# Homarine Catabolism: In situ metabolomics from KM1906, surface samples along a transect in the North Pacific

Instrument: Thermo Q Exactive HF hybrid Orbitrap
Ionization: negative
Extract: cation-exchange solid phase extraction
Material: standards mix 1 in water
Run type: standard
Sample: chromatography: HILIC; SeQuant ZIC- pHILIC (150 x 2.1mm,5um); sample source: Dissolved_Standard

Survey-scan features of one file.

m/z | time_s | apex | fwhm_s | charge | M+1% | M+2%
396.865 | 1150 | 7.4e4 | 6 | - | - | -
420.855 | 1150 | 6.7e4 | 8 | - | - | -
88.003 | 1150 | 5.7e4 | 11 | - | - | -
112.039 | 1150 | 5.2e4 | 12 | - | - | -
122.035 | 1151 | 2.7e5 | 5 | - | - | -
133.051 | 1151 | 2.5e5 | 7 | - | - | -
226.875 | 1151 | 1.3e5 | 6 | - | - | -
224.930 | 1151 | 1.1e5 | 52 | - | - | -
110.043 | 1151 | 8.7e4 | 16 | - | - | -
234.921 | 1151 | 5.8e4 | 7 | - | - | -
100.003 | 1151 | 5.6e4 | 13 | - | - | -
174.961 | 1152 | 6.9e4 | 15 | - | - | -
158.016 | 1153 | 6.0e4 | 6 | - | - | -
235.121 | 1153 | 5.9e4 | 7 | - | - | -
95.975 | 1153 | 5.5e4 | 14 | - | - | -
61.017 | 1154 | 7.4e4 | 10 | - | - | -
205.867 | 1154 | 6.0e4 | 38 | - | - | -
139.937 | 1155 | 2.9e5 | 38 | - | - | -
163.024 | 1155 | 6.2e4 | 4 | - | - | -
384.835 | 1156 | 6.9e4 | 10 | - | - | -
141.091 | 1156 | 5.7e4 | 13 | - | - | -
169.086 | 1156 | 5.4e4 | 6 | - | - | -
61.001 | 1156 | 3.0e5 | 46 | - | - | -
157.051 | 1156 | 2.7e5 | 13 | - | - | -
90.009 | 1156 | 1.7e5 | 9 | - | - | -
84.019 | 1156 | 1.1e5 | 30 | - | - | -
89.013 | 1156 | 1.0e5 | 8 | - | - | -
138.030 | 1156 | 9.7e4 | 12 | - | - | -
108.056 | 1156 | 9.2e4 | 20 | - | - | -
203.128 | 1156 | 7.1e4 | 24 | - | - | -
203.056 | 1156 | 6.3e4 | 20 | - | - | -
118.040 | 1157 | 4.3e5 | 4 | - | - | -
122.035 | 1157 | 3.4e5 | 8 | - | - | -
177.077 | 1157 | 1.7e5 | 12 | - | - | -
188.057 | 1157 | 9.5e4 | 14 | - | - | -
236.870 | 1158 | 9.4e4 | 92 | - | - | -
339.200 | 1158 | 7.3e4 | 7 | - | - | -
199.007 | 1159 | 5.8e4 | 7 | - | - | -
154.061 | 1159 | 5.7e4 | 7 | - | - | -
128.034 | 1160 | 5.4e4 | 30 | - | - | -
209.975 | 1162 | 6.4e4 | 9 | - | - | -
91.021 | 1163 | 3.5e5 | 111 | - | - | -
308.855 | 1163 | 6.6e4 | 38 | - | - | -
315.848 | 1163 | 6.4e4 | 27 | - | - | -
164.035 | 1163 | 6.2e4 | 10 | - | - | -
99.008 | 1163 | 6.0e4 | 8 | - | - | -
159.893 | 1163 | 5.7e4 | 10 | - | - | -
116.933 | 1164 | 4.0e5 | 42 | - | - | -
226.875 | 1164 | 1.4e5 | 20 | - | - | -
274.881 | 1164 | 8.7e4 | 44 | - | - | -
138.970 | 1164 | 5.9e4 | 8 | - | - | -
320.896 | 1165 | 9.5e4 | 47 | - | - | -
134.071 | 1165 | 8.6e4 | 7 | - | - | -
315.808 | 1165 | 7.7e4 | 39 | - | - | -
311.856 | 1165 | 7.0e4 | 6 | - | - | -
179.057 | 1165 | 7.0e4 | 6 | - | - | -
163.024 | 1165 | 6.3e4 | 6 | - | - | -
100.003 | 1165 | 6.2e4 | 6 | - | - | -
113.023 | 1165 | 5.5e4 | 22 | - | - | -
219.088 | 1165 | 5.4e4 | 5 | - | - | -
169.123 | 1166 | 6.1e4 | 23 | - | - | -
212.017 | 1167 | 1.0e5 | 15 | - | - | -
165.040 | 1167 | 8.0e4 | 72 | - | - | -
131.035 | 1167 | 3.4e5 | 6 | - | - | -
107.024 | 1167 | 3.1e5 | 6 | - | - | -
111.055 | 1167 | 1.9e5 | 15 | - | - | -
113.035 | 1167 | 1.1e5 | 21 | - | - | -
139.050 | 1167 | 9.9e4 | 19 | - | - | -
217.108 | 1167 | 9.6e4 | 38 | - | - | -
69.008 | 1167 | 9.4e4 | 7 | - | - | -
135.067 | 1167 | 7.5e4 | 8 | - | - | -
107.037 | 1167 | 7.4e4 | 14 | - | - | -
200.094 | 1167 | 6.8e4 | 7 | - | - | -
193.073 | 1167 | 6.4e4 | 7 | - | - | -
173.008 | 1167 | 6.2e4 | 23 | - | - | -
112.003 | 1167 | 5.5e4 | 10 | - | - | -
159.102 | 1168 | 1.4e5 | 46 | - | - | -
100.039 | 1168 | 9.8e4 | 26 | - | - | -
370.869 | 1168 | 6.3e4 | 6 | - | - | -
118.926 | 1168 | 6.2e4 | 17 | - | - | -
387.833 | 1168 | 6.1e4 | 12 | - | - | -
174.946 | 1168 | 6.1e4 | 9 | - | - | -
112.998 | 1168 | 6.0e4 | 17 | - | - | -
340.931 | 1169 | 1.9e5 | 203 | - | - | -
388.832 | 1169 | 7.9e4 | 25 | - | - | -
313.931 | 1169 | 7.4e4 | 18 | - | - | -
227.129 | 1169 | 6.4e4 | 9 | - | - | -
212.132 | 1170 | 1.0e5 | 14 | - | - | -
205.072 | 1170 | 9.2e4 | 41 | - | - | -
185.118 | 1170 | 6.0e4 | 21 | - | - | -
314.858 | 1170 | 5.2e4 | 16 | - | - | -
127.050 | 1172 | 9.4e4 | 34 | - | - | -
183.067 | 1172 | 9.3e4 | 21 | - | - | -
210.078 | 1172 | 8.7e4 | 20 | - | - | -
188.057 | 1172 | 7.3e4 | 14 | - | - | -
155.107 | 1172 | 6.9e4 | 20 | - | - | -
116.024 | 1173 | 1.2e5 | 14 | - | - | -
335.902 | 1173 | 7.9e4 | 15 | - | - | -
119.034 | 1173 | 6.9e4 | 12 | - | - | -
116.933 | 1174 | 3.3e5 | 17 | - | - | -
119.060 | 1174 | 8.6e4 | 6 | - | - | -
116.079 | 1174 | 7.1e4 | 46 | - | - | -
189.040 | 1174 | 5.4e4 | 23 | - | - | -
96.959 | 1175 | 4.3e5 | 26 | - | - | -
141.091 | 1175 | 6.1e4 | 13 | - | - | -
124.014 | 1175 | 5.5e4 | 10 | - | - | -
96.976 | 1176 | 4.7e5 | 13 | - | - | -
89.990 | 1176 | 5.6e4 | 17 | - | - | -
122.035 | 1177 | 4.2e5 | 8 | - | - | -
108.019 | 1177 | 2.2e5 | 11 | - | - | -
140.046 | 1177 | 1.2e5 | 21 | - | - | -
84.019 | 1177 | 1.1e5 | 10 | - | - | -
135.055 | 1177 | 1.0e5 | 47 | - | - | -
67.029 | 1177 | 9.2e4 | 17 | - | - | -
110.024 | 1177 | 7.9e4 | 9 | - | - | -
160.062 | 1177 | 7.8e4 | 9 | - | - | -
158.016 | 1177 | 6.4e4 | 10 | - | - | -
174.078 | 1177 | 5.9e4 | 13 | - | - | -
159.030 | 1177 | 5.8e4 | 18 | - | - | -
380.863 | 1178 | 6.5e4 | 11 | - | - | -
175.024 | 1178 | 6.3e4 | 12 | - | - | -
102.063 | 1178 | 5.8e4 | 7 | - | - | -
358.881 | 1179 | 1.2e5 | 105 | - | - | -
396.865 | 1180 | 7.1e4 | 11 | - | - | -
100.003 | 1180 | 6.8e4 | 12 | - | - | -
193.073 | 1181 | 8.1e4 | 6 | - | - | -
339.200 | 1181 | 5.9e4 | 18 | - | - | -
143.915 | 1181 | 5.8e4 | 12 | - | - | -
144.975 | 1182 | 8.8e4 | 46 | - | - | -
227.043 | 1183 | 1.1e5 | 38 | - | - | -
311.169 | 1183 | 8.7e4 | 67 | - | - | -
98.035 | 1183 | 6.7e4 | 12 | - | - | -
214.080 | 1185 | 4.3e5 | 163 | - | - | -
107.037 | 1185 | 7.1e4 | 16 | - | - | -
111.936 | 1186 | 1.3e5 | 38 | - | - | -
226.875 | 1186 | 1.2e5 | 16 | - | - | -
93.020 | 1186 | 6.1e4 | 9 | - | - | -
113.035 | 1187 | 9.5e4 | 17 | - | - | -
96.056 | 1187 | 8.8e4 | 39 | - | - | -
414.845 | 1187 | 8.5e4 | 40 | - | - | -
112.998 | 1187 | 7.3e4 | 43 | - | - | -
61.998 | 1188 | 1.9e5 | 160 | - | - | -
238.870 | 1188 | 1.5e5 | 29 | - | - | -
61.017 | 1188 | 8.0e4 | 33 | - | - | -
135.035 | 1188 | 6.2e4 | 9 | - | - | -
119.060 | 1188 | 5.7e4 | 10 | - | - | -
206.163 | 1188 | 5.5e4 | 10 | - | - | -
102.063 | 1189 | 8.8e4 | 26 | - | - | -
341.109 | 1189 | 7.0e4 | 32 | - | - | -
315.809 | 1189 | 6.8e4 | 7 | - | - | -
122.035 | 1190 | 4.3e5 | 17 | - | - | -
118.040 | 1190 | 3.9e5 | 12 | - | - | -
130.040 | 1190 | 3.7e5 | 14 | - | - | -
90.009 | 1190 | 2.0e5 | 15 | - | - | -
146.071 | 1190 | 1.4e5 | 33 | - | - | -
188.057 | 1190 | 1.1e5 | 7 | - | - | -
216.089 | 1190 | 1.0e5 | 33 | - | - | -
123.019 | 1190 | 9.3e4 | 46 | - | - | -
134.071 | 1190 | 9.0e4 | 25 | - | - | -
156.056 | 1190 | 8.0e4 | 10 | - | - | -
164.082 | 1190 | 7.8e4 | 17 | - | - | -
108.039 | 1190 | 7.2e4 | 16 | - | - | -
335.903 | 1190 | 5.9e4 | 7 | - | - | -
96.976 | 1190 | 4.4e5 | 23 | - | - | -
116.933 | 1190 | 3.4e5 | 25 | - | - | -
162.893 | 1190 | 9.3e4 | 64 | - | - | -
174.961 | 1190 | 6.8e4 | 12 | - | - | -
315.848 | 1190 | 5.3e4 | 16 | - | - | -
156.996 | 1191 | 9.7e4 | 4 | - | - | -
201.113 | 1191 | 9.2e4 | 84 | - | - | -
141.000 | 1192 | 2.8e5 | 37 | - | - | -
116.982 | 1192 | 2.5e5 | 128 | - | - | -
203.869 | 1192 | 1.2e5 | 40 | - | - | -
205.867 | 1192 | 7.6e4 | 10 | - | - | -
158.016 | 1192 | 7.4e4 | 5 | - | - | -
189.040 | 1192 | 6.7e4 | 17 | - | - | -
160.062 | 1193 | 5.8e4 | 15 | - | - | -
112.984 | 1194 | 1.7e5 | 35 | - | - | -
325.185 | 1194 | 1.1e5 | 187 | - | - | -
194.868 | 1194 | 8.6e4 | 34 | - | - | -
196.866 | 1194 | 7.4e4 | 11 | - | - | -
138.943 | 1194 | 6.6e4 | 6 | - | - | -
169.123 | 1194 | 5.7e4 | 5 | - | - | -
388.832 | 1195 | 7.9e4 | 13 | - | - | -
146.024 | 1195 | 7.6e4 | 114 | - | - | -
190.073 | 1196 | 1.3e5 | 22 | - | - | -
212.131 | 1196 | 1.2e5 | 38 | - | - | -
118.998 | 1196 | 1.1e5 | 10 | - | - | -
257.925 | 1196 | 7.1e4 | 22 | - | - | -
173.008 | 1197 | 6.3e4 | 17 | - | - | -
143.915 | 1198 | 5.7e4 | 22 | - | - | -
227.037 | 1199 | 1.1e5 | 36 | - | - | -
313.811 | 1199 | 6.0e4 | 5 | - | - | -
143.070 | 1200 | 1.4e5 | 43 | - | - | -
311.902 | 1200 | 6.5e4 | 17 | - | - | -
209.975 | 1201 | 8.1e4 | 21 | - | - | -
339.904 | 1201 | 9.3e4 | 59 | - | - | -
372.971 | 1201 | 7.4e4 | 10 | - | - | -
184.062 | 1201 | 5.9e4 | 6 | - | - | -
217.108 | 1202 | 9.2e4 | 28 | - | - | -
